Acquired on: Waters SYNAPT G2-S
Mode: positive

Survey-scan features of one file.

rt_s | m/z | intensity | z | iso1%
30 | 138.990 | 3.5e2 | - | -
42 | 171.150 | 2.5e3 | - | -
42 | 134.082 | 1.9e3 | - | -
42 | 225.123 | 1.1e3 | - | -
46 | 218.987 | 2.1e3 | - | -
46 | 242.014 | 2.1e3 | - | -
46 | 175.119 | 7.2e2 | - | -
46 | 119.090 | 7.1e2 | - | -
51 | 197.091 | 3.6e3 | - | -
51 | 255.096 | 3.4e3 | - | -
51 | 171.113 | 3.4e3 | - | -
51 | 156.102 | 3.3e3 | - | -
51 | 123.056 | 3.1e3 | - | -
51 | 246.133 | 3.0e3 | - | -
51 | 186.076 | 3.0e3 | - | -
51 | 214.107 | 2.7e3 | - | -
51 | 200.128 | 2.5e3 | - | -
51 | 220.118 | 2.4e3 | - | -
51 | 241.129 | 2.3e3 | - | -
51 | 199.060 | 2.3e3 | - | -
51 | 146.028 | 2.1e3 | - | -
51 | 241.117 | 1.7e3 | - | -
51 | 332.094 | 1.7e3 | - | -
51 | 170.118 | 1.5e3 | - | -
51 | 283.041 | 1.5e3 | - | -
54 | 152.032 | 2.3e3 | - | -
54 | 185.042 | 1.9e3 | - | -
54 | 390.136 | 1.3e3 | - | -
59 | 349.139 | 2.1e3 | - | -
59 | 230.080 | 1.9e3 | - | -
59 | 350.123 | 1.5e3 | - | -
59 | 341.027 | 9.9e2 | - | -
59 | 135.092 | 7.5e2 | - | -
62 | 196.083 | 2.3e3 | - | -
62 | 222.074 | 2.0e3 | - | -
62 | 163.087 | 1.9e3 | - | -
62 | 168.030 | 1.3e3 | - | -
62 | 326.056 | 1.0e3 | - | -
62 | 173.962 | 8.4e2 | - | -
66 | 184.059 | 2.9e3 | - | -
66 | 383.094 | 2.0e3 | - | -
66 | 229.032 | 1.9e3 | - | -
66 | 367.062 | 1.9e3 | - | -
66 | 230.138 | 1.6e3 | - | -
66 | 267.078 | 1.6e3 | - | -
66 | 111.056 | 1.3e3 | - | -
66 | 236.017 | 9.4e2 | - | -
66 | 121.076 | 7.0e2 | - | -
71 | 231.084 | 3.5e3 | - | -
71 | 303.070 | 3.4e3 | - | -
71 | 230.102 | 2.5e3 | - | -
71 | 276.071 | 1.7e3 | - | -
71 | 289.089 | 1.6e3 | - | -
71 | 182.045 | 7.7e2 | - | -
71 | 287.098 | 6.7e2 | - | -
74 | 185.067 | 3.2e3 | - | -
74 | 157.073 | 2.2e3 | - | -
74 | 167.082 | 1.5e3 | - | -
74 | 288.087 | 1.1e3 | - | -
74 | 280.091 | 1.0e3 | - | -
74 | 436.185 | 9.6e2 | - | -
74 | 231.134 | 7.2e2 | - | -
74 | 261.054 | 7.0e2 | - | -
74 | 260.113 | 6.6e2 | - | -
74 | 413.265 | 6.5e2 | - | -
79 | 185.092 | 3.3e3 | - | -
79 | 257.161 | 2.1e3 | - | -
79 | 265.130 | 2.0e3 | - | -
79 | 136.932 | 2.0e3 | - | -
79 | 201.037 | 1.3e3 | - | -
79 | 349.092 | 1.0e3 | - | -
79 | 381.176 | 9.2e2 | - | -
79 | 384.187 | 7.8e2 | - | -
82 | 300.051 | 2.7e3 | - | -
82 | 201.022 | 2.5e3 | - | -
82 | 273.060 | 1.3e3 | - | -
82 | 357.104 | 1.2e3 | - | -
82 | 379.085 | 1.2e3 | - | -
82 | 294.105 | 1.1e3 | - | -
82 | 274.164 | 8.4e2 | - | -
82 | 109.029 | 5.6e2 | - | -
82 | 193.930 | 5.6e2 | - | -
82 | 179.081 | 5.0e2 | - | -
82 | 339.092 | 4.8e2 | - | -
82 | 301.050 | 3.8e2 | - | -
87 | 369.078 | 3.5e3 | - | -
87 | 108.045 | 2.9e3 | - | -
87 | 226.156 | 2.0e3 | - | -
87 | 234.085 | 1.9e3 | - | -
87 | 261.098 | 1.1e3 | - | -
87 | 253.070 | 7.8e2 | - | -
87 | 135.056 | 7.8e2 | - | -
87 | 193.047 | 6.8e2 | - | -
87 | 217.016 | 6.1e2 | - | -
87 | 115.070 | 5.8e2 | - | -
87 | 267.095 | 5.6e2 | - | -
87 | 129.068 | 4.4e2 | - | -
91 | 143.034 | 3.3e3 | - | -
91 | 148.040 | 3.3e3 | - | -
91 | 140.082 | 1.1e3 | - | -
91 | 243.041 | 7.9e2 | - | -
91 | 165.016 | 7.2e2 | - | -
94 | 279.095 | 2.2e3 | - | -
94 | 381.019 | 2.0e3 | - | -
94 | 186.055 | 1.0e3 | - | -
94 | 166.098 | 1.0e3 | - | -
94 | 113.964 | 9.7e2 | - | -
99 | 128.071 | 3.7e3 | - | -
99 | 407.116 | 3.3e3 | - | -
99 | 215.103 | 1.6e3 | - | -
99 | 227.126 | 1.6e3 | - | -
99 | 244.062 | 1.5e3 | - | -
99 | 195.912 | 1.0e3 | - | -
99 | 229.068 | 9.9e2 | - | -
102 | 179.118 | 1.5e3 | - | -
102 | 375.223 | 1.3e3 | - | -
107 | 253.066 | 3.6e3 | - | -
107 | 222.076 | 3.2e3 | - | -
107 | 156.065 | 1.8e3 | - | -
111 | 224.091 | 3.6e3 | - | -
111 | 100.076 | 3.5e3 | - | -
111 | 193.098 | 3.0e3 | - | -
111 | 124.076 | 3.0e3 | - | -
111 | 150.056 | 2.9e3 | - | -
111 | 237.088 | 2.1e3 | - | -
111 | 137.071 | 2.0e3 | - | -
115 | 292.102 | 3.5e3 | - | -
115 | 107.050 | 3.5e3 | - | -
115 | 164.107 | 3.0e3 | - | -
115 | 264.086 | 2.8e3 | - | -
115 | 169.134 | 2.4e3 | - | -
115 | 397.074 | 2.4e3 | - | -
115 | 138.092 | 2.2e3 | - | -
115 | 234.076 | 2.1e3 | - | -
115 | 182.118 | 2.0e3 | - | -
115 | 230.079 | 1.8e3 | - | -
119 | 212.091 | 3.6e3 | - | -
119 | 139.039 | 3.6e3 | - | -
119 | 243.083 | 3.4e3 | - | -
119 | 215.089 | 3.4e3 | - | -
119 | 155.070 | 3.1e3 | - | -
119 | 196.061 | 3.0e3 | - | -
119 | 194.118 | 2.9e3 | - | -
119 | 340.147 | 2.7e3 | - | -
119 | 151.087 | 2.7e3 | - | -
119 | 316.083 | 2.6e3 | - | -
119 | 367.100 | 2.5e3 | - | -
119 | 231.062 | 2.3e3 | - | -
119 | 140.071 | 2.3e3 | - | -
119 | 241.068 | 2.2e3 | - | -
119 | 286.072 | 2.1e3 | - | -
119 | 239.139 | 2.1e3 | - | -
119 | 206.081 | 2.0e3 | - | -
119 | 214.108 | 1.8e3 | - | -
123 | 145.063 | 3.6e3 | - | -
123 | 253.154 | 3.5e3 | - | -
123 | 127.052 | 3.5e3 | - | -
123 | 257.099 | 3.2e3 | - | -
123 | 177.102 | 2.9e3 | - | -
123 | 155.118 | 2.3e3 | - | -
123 | 355.100 | 2.2e3 | - | -
123 | 246.075 | 1.9e3 | - | -
123 | 259.079 | 1.7e3 | - | -
123 | 252.123 | 1.6e3 | - | -
128 | 164.071 | 3.5e3 | - | -
128 | 453.100 | 3.1e3 | - | -
128 | 130.087 | 3.1e3 | - | -
128 | 340.102 | 2.4e3 | - | -
128 | 125.060 | 2.4e3 | - | -
128 | 278.101 | 2.4e3 | - | -
128 | 119.050 | 2.3e3 | - | -
131 | 105.070 | 3.7e3 | - | -
131 | 197.080 | 3.3e3 | - | -
131 | 347.127 | 3.1e3 | - | -
131 | 163.039 | 3.0e3 | - | -
131 | 193.049 | 2.3e3 | - | -
131 | 329.119 | 2.0e3 | - | -
131 | 164.037 | 1.7e3 | - | -
131 | 280.116 | 1.6e3 | - | -
131 | 186.020 | 1.2e3 | - | -
136 | 291.131 | 3.5e3 | - | -
136 | 205.085 | 3.0e3 | - | -
136 | 343.137 | 2.9e3 | - | -
136 | 194.081 | 2.8e3 | - | -
136 | 250.108 | 2.7e3 | - | -
136 | 409.110 | 2.4e3 | - | -
136 | 276.084 | 2.2e3 | - | -
136 | 211.094 | 2.0e3 | - | -
136 | 379.098 | 1.8e3 | - | -
136 | 443.151 | 1.6e3 | - | -
140 | 169.086 | 2.0e3 | - | -
140 | 139.076 | 1.5e3 | - | -
144 | 359.131 | 2.2e3 | - | -
144 | 232.098 | 2.0e3 | - | -
148 | 165.091 | 3.6e3 | - | -
148 | 209.079 | 3.5e3 | - | -
148 | 311.146 | 3.3e3 | - | -
148 | 373.146 | 3.2e3 | - | -
148 | 357.116 | 3.0e3 | - | -
148 | 219.101 | 2.9e3 | - | -
148 | 131.051 | 1.8e3 | - | -
148 | 253.105 | 1.8e3 | - | -
148 | 306.136 | 1.8e3 | - | -
148 | 153.091 | 1.7e3 | - | -
148 | 199.096 | 1.7e3 | - | -
148 | 295.116 | 1.6e3 | - | -
148 | 159.080 | 1.1e3 | - | -
152 | 255.121 | 2.9e3 | - | -
152 | 249.147 | 2.4e3 | - | -
152 | 189.092 | 2.3e3 | - | -
152 | 161.097 | 1.6e3 | - | -
152 | 351.141 | 1.4e3 | - | -
152 | 233.080 | 1.4e3 | - | -
152 | 209.154 | 1.3e3 | - | -
152 | 325.161 | 9.8e2 | - | -
156 | 346.131 | 3.2e3 | - | -
156 | 279.086 | 2.1e3 | - | -
156 | 173.097 | 2.1e3 | - | -
156 | 379.173 | 1.9e3 | - | -
156 | 177.091 | 1.8e3 | - | -
156 | 267.157 | 1.8e3 | - | -
156 | 269.100 | 1.1e3 | - | -
156 | 221.117 | 1.1e3 | - | -
156 | 471.182 | 9.0e2 | - | -
160 | 107.086 | 3.7e3 | - | -
160 | 193.122 | 3.7e3 | - | -
160 | 413.145 | 3.3e3 | - | -
160 | 121.102 | 3.1e3 | - | -
160 | 131.086 | 2.8e3 | - | -
160 | 173.132 | 2.6e3 | - | -
160 | 251.090 | 2.5e3 | - | -
160 | 218.078 | 2.5e3 | - | -
160 | 453.137 | 2.4e3 | - | -
160 | 195.101 | 1.8e3 | - | -
160 | 453.173 | 1.1e3 | - | -
165 | 202.086 | 3.3e3 | - | -
165 | 355.173 | 3.2e3 | - | -
165 | 119.086 | 2.9e3 | - | -
165 | 137.097 | 2.3e3 | - | -
165 | 230.081 | 1.6e3 | - | -
168 | 169.086 | 3.1e3 | - | -
168 | 262.105 | 3.0e3 | - | -
168 | 207.138 | 2.8e3 | - | -
168 | 345.151 | 2.8e3 | - | -
168 | 263.128 | 1.5e3 | - | -
168 | 277.068 | 1.2e3 | - | -
173 | 239.126 | 1.7e3 | - | -
173 | 236.129 | 6.5e2 | - | -
177 | 303.086 | 3.5e3 | - | -
177 | 421.148 | 3.1e3 | - | -
177 | 280.117 | 1.6e3 | - | -
177 | 339.178 | 1.3e3 | - | -
177 | 223.133 | 1.2e3 | - | -
177 | 123.044 | 1.1e3 | - | -
177 | 449.140 | 7.7e2 | - | -
180 | 135.081 | 3.1e3 | - | -
180 | 293.145 | 3.1e3 | - | -
180 | 240.123 | 2.7e3 | - | -
180 | 111.081 | 2.1e3 | - | -
180 | 274.107 | 1.7e3 | - | -
180 | 224.129 | 8.5e2 | - | -
180 | 413.138 | 6.5e2 | - | -
180 | 116.071 | 5.7e2 | - | -
185 | 311.183 | 3.7e3 | - | -
185 | 447.123 | 2.2e3 | - | -
185 | 323.146 | 1.5e3 | - | -
185 | 217.123 | 1.3e3 | - | -
185 | 297.167 | 1.3e3 | - | -
185 | 337.162 | 1.2e3 | - | -
185 | 393.153 | 1.2e3 | - | -
185 | 451.158 | 9.7e2 | - | -
185 | 294.135 | 7.7e2 | - | -
185 | 279.157 | 6.7e2 | - | -
185 | 299.145 | 4.5e2 | - | -
188 | 231.062 | 2.9e3 | - | -
188 | 411.131 | 2.4e3 | - | -
188 | 396.168 | 2.0e3 | - | -
188 | 307.150 | 1.1e3 | - | -
188 | 235.133 | 9.8e2 | - | -
188 | 201.164 | 8.0e2 | - | -
188 | 485.200 | 7.7e2 | - | -
188 | 157.102 | 7.2e2 | - | -
188 | 367.209 | 6.3e2 | - | -
193 | 469.170 | 2.8e3 | - | -
193 | 145.102 | 2.6e3 | - | -
193 | 370.129 | 2.4e3 | - | -
193 | 229.085 | 2.1e3 | - | -
193 | 411.164 | 1.7e3 | - | -
193 | 467.150 | 1.6e3 | - | -
193 | 348.147 | 1.5e3 | - | -
193 | 243.122 | 1.3e3 | - | -
193 | 332.153 | 1.3e3 | - | -
197 | 269.150 | 3.2e3 | - | -
197 | 265.144 | 2.1e3 | - | -
197 | 132.081 | 1.3e3 | - | -
202 | 203.071 | 3.6e3 | - | -
202 | 251.126 | 3.5e3 | - | -
202 | 188.071 | 3.2e3 | - | -
202 | 245.117 | 2.8e3 | - | -
202 | 293.136 | 2.0e3 | - | -
202 | 465.171 | 1.4e3 | - | -
202 | 374.253 | 1.2e3 | - | -
202 | 159.080 | 8.3e2 | - | -
202 | 303.120 | 8.2e2 | - | -
202 | 263.123 | 7.5e2 | - | -
202 | 187.127 | 6.2e2 | - | -
205 | 165.092 | 3.3e3 | - | -
205 | 272.090 | 3.1e3 | - | -
205 | 323.157 | 2.7e3 | - | -
205 | 273.167 | 1.9e3 | - | -
205 | 371.128 | 1.8e3 | - | -
205 | 210.120 | 1.3e3 | - | -
205 | 250.113 | 1.2e3 | - | -
205 | 277.141 | 9.7e2 | - | -
205 | 261.148 | 7.3e2 | - | -
205 | 792.704 | 5.3e2 | - | -
205 | 319.153 | 5.0e2 | - | -
209 | 207.113 | 2.1e3 | - | -
209 | 313.114 | 1.8e3 | - | -
213 | 253.179 | 3.0e3 | - | -
213 | 135.045 | 2.7e3 | - | -
213 | 117.070 | 2.6e3 | - | -
213 | 175.149 | 2.2e3 | - | -
213 | 140.069 | 2.1e3 | - | -
213 | 125.096 | 2.0e3 | - | -
213 | 371.167 | 1.7e3 | - | -
213 | 233.153 | 1.6e3 | - | -
213 | 295.188 | 1.6e3 | - | -
213 | 293.173 | 1.5e3 | - | -
213 | 455.223 | 1.4e3 | - | -
213 | 229.140 | 1.3e3 | - | -
213 | 448.254 | 9.8e2 | - | -
213 | 227.071 | 7.5e2 | - | -
217 | 239.126 | 2.8e3 | - | -
217 | 123.117 | 1.8e3 | - | -
217 | 309.167 | 1.4e3 | - | -
222 | 394.196 | 3.3e3 | 1 | 18
222 | 115.055 | 2.6e3 | - | -
222 | 147.077 | 2.0e3 | - | -
222 | 361.172 | 1.9e3 | - | -
222 | 357.150 | 1.2e3 | - | -
222 | 219.100 | 1.1e3 | - | -
225 | 365.120 | 3.7e3 | - | -
225 | 359.131 | 3.1e3 | - | -
225 | 137.097 | 2.9e3 | - | -
225 | 255.120 | 2.2e3 | - | -
225 | 477.136 | 2.1e3 | - | -
225 | 261.111 | 2.1e3 | - | -
225 | 243.102 | 1.4e3 | - | -
225 | 431.189 | 1.3e3 | - | -
225 | 181.122 | 1.2e3 | - | -
225 | 144.992 | 8.0e2 | - | -
230 | 209.154 | 3.1e3 | - | -
230 | 471.215 | 2.2e3 | - | -
230 | 401.141 | 2.1e3 | - | -
230 | 315.130 | 1.5e3 | - | -
230 | 165.128 | 1.0e3 | - | -
230 | 211.061 | 1.0e3 | - | -
230 | 179.066 | 5.5e2 | - | -
233 | 326.196 | 3.3e3 | - | -
233 | 121.102 | 2.8e3 | - | -
233 | 165.054 | 2.8e3 | - | -
233 | 237.149 | 1.8e3 | - | -
233 | 497.126 | 1.7e3 | - | -
233 | 355.172 | 1.6e3 | - | -
233 | 247.133 | 1.4e3 | - | -
233 | 335.145 | 1.1e3 | - | -
233 | 289.104 | 5.9e2 | - | -
237 | 215.107 | 3.5e3 | - | -
237 | 118.065 | 3.4e3 | - | -
237 | 167.107 | 3.2e3 | - | -
237 | 189.092 | 2.8e3 | - | -
237 | 405.114 | 2.4e3 | - | -
237 | 423.127 | 2.3e3 | - | -
237 | 263.089 | 2.3e3 | - | -
237 | 273.111 | 1.5e3 | - | -
237 | 393.188 | 1.4e3 | - | -
237 | 421.109 | 8.6e2 | - | -
237 | 325.129 | 7.6e2 | - | -
237 | 195.087 | 4.0e2 | - | -
237 | 153.066 | 3.5e2 | - | -
242 | 397.146 | 3.2e3 | - | -
242 | 125.987 | 1.4e3 | - | -
242 | 333.143 | 7.2e2 | - | -
242 | 389.120 | 7.0e2 | - | -
242 | 209.940 | 4.7e2 | - | -
245 | 180.102 | 2.3e3 | - | -
245 | 211.132 | 1.3e3 | - | -
245 | 367.136 | 1.1e3 | - | -
245 | 192.949 | 3.7e2 | - | -
250 | 471.182 | 3.2e3 | - | -
250 | 469.204 | 2.7e3 | - | -
250 | 263.126 | 2.1e3 | - | -
250 | 399.161 | 1.7e3 | - | -
250 | 245.117 | 1.5e3 | - | -
250 | 136.932 | 9.6e2 | - | -
250 | 411.126 | 4.6e2 | - | -
250 | 179.917 | 3.2e2 | - | -
253 | 431.132 | 3.6e3 | - | -
253 | 235.095 | 2.4e3 | - | -
